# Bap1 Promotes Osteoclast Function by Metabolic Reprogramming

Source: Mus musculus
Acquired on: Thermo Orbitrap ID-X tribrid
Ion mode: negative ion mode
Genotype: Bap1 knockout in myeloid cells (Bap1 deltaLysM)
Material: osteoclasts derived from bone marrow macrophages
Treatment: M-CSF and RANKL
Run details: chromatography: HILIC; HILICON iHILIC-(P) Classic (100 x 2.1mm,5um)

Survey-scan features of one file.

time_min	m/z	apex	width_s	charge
9.89	336.845	2.4e3	21	-
9.89	145.041	1.6e3	92	-
9.89	133.052	1.5e3	98	-
9.89	255.225	1.2e3	19	-
9.92	93.019	4.1e3	48	-
9.92	526.886	4.1e3	27	-
9.95	592.830	1.8e3	52	-
9.98	116.035	1.5e4	54	-
9.98	154.026	1.5e3	92	-
9.98	158.061	1.5e3	60	-
9.98	242.176	1.3e3	56	-
9.98	121.031	1.2e3	56	-
10.01	194.906	2.3e4	10	-
10.01	130.087	1.9e4	27	-
10.01	372.903	1.6e4	107	-
10.01	82.041	8.9e3	40	-
10.01	126.905	8.2e3	25	-
10.01	394.885	7.3e3	65	-
10.01	258.913	4.1e3	60	-
10.01	195.906	3.4e3	83	-
10.01	130.041	2.8e3	182	-
10.01	317.860	2.8e3	50	-
10.01	256.906	2.5e3	71	-
10.01	72.993	1.7e3	25	-
10.01	394.872	1.7e3	58	-
10.01	226.987	1.3e3	12	-
10.01	192.911	1.2e3	56	-
10.01	276.932	1.2e3	54	-
10.05	112.052	2.5e4	33	-
10.05	342.316	1.4e3	23	-
10.05	167.058	1.3e3	107	-
10.05	183.103	1.2e3	116	-
10.08	96.960	1.4e4	19	-
10.08	87.009	1.3e4	13	-
10.08	86.975	7.1e3	12	-
10.08	96.977	6.1e3	33	-
10.08	145.051	2.7e3	19	-
10.11	116.928	2.1e4	35	-
10.11	101.024	1.4e4	17	-
10.11	156.950	3.0e3	94	-
10.11	198.954	2.6e3	196	-
10.11	143.916	1.2e3	50	-
10.14	99.020	2.4e4	50	-
10.14	121.041	1.7e4	52	-
10.14	116.035	1.3e4	10	-
10.14	548.868	6.0e3	46	-
10.14	147.030	4.0e3	54	-
10.14	416.866	3.1e3	65	-
10.14	570.849	3.0e3	17	-
10.14	414.858	2.9e3	48	-
10.14	392.878	2.9e3	15	-
10.14	272.884	2.8e3	79	-
10.14	235.954	2.8e3	40	-
10.14	132.057	2.3e3	29	-
10.14	133.052	1.7e3	37	-
10.14	572.812	1.5e3	31	-
10.18	74.025	2.4e4	68	-
10.18	91.030	1.4e4	10	-
10.18	174.938	1.4e3	17	-
10.18	127.076	1.2e3	73	-
10.21	78.959	7.3e3	12	-
10.21	84.028	1.2e3	95	-
10.24	480.802	1.6e3	21	-
10.27	158.925	2.6e4	12	-
10.27	99.020	2.0e4	14	-
10.27	436.838	5.9e3	15	-
10.27	218.899	2.4e3	17	-
10.27	316.869	2.4e3	8	-
10.30	260.874	1.8e4	14	-
10.30	116.928	1.7e4	27	-
10.30	78.959	7.6e3	15	-
10.30	238.885	4.9e3	10	-
10.30	282.856	3.9e3	14	-
10.30	414.858	3.7e3	14	-
10.30	656.770	1.3e3	12	-
10.34	458.821	3.3e3	14	-
10.34	94.982	2.8e3	39	-
10.34	612.797	1.7e3	14	-
10.34	104.025	1.2e3	75	-
10.34	634.786	1.2e3	8	-
10.34	456.813	1.2e3	10	-
10.37	111.020	9.1e3	98	-
10.37	323.146	6.5e3	14	-
10.37	157.050	2.5e3	96	-
10.37	174.964	1.8e3	25	-
10.37	357.025	1.5e3	8	-
10.40	130.087	1.9e4	29	-
10.40	91.030	1.3e4	15	-
10.40	91.040	1.1e4	23	-
10.40	96.977	5.6e3	12	-
10.40	114.936	4.8e3	19	-
10.40	141.021	4.1e3	134	-
10.40	526.886	3.1e3	79	-
10.40	214.833	2.0e3	60	-
10.40	149.047	1.9e3	67	-
10.40	170.046	1.3e3	46	-
10.40	165.041	1.2e3	73	-
10.43	93.009	3.6e4	87	-
10.43	88.040	2.7e4	121	1
10.43	87.009	1.8e4	29	-
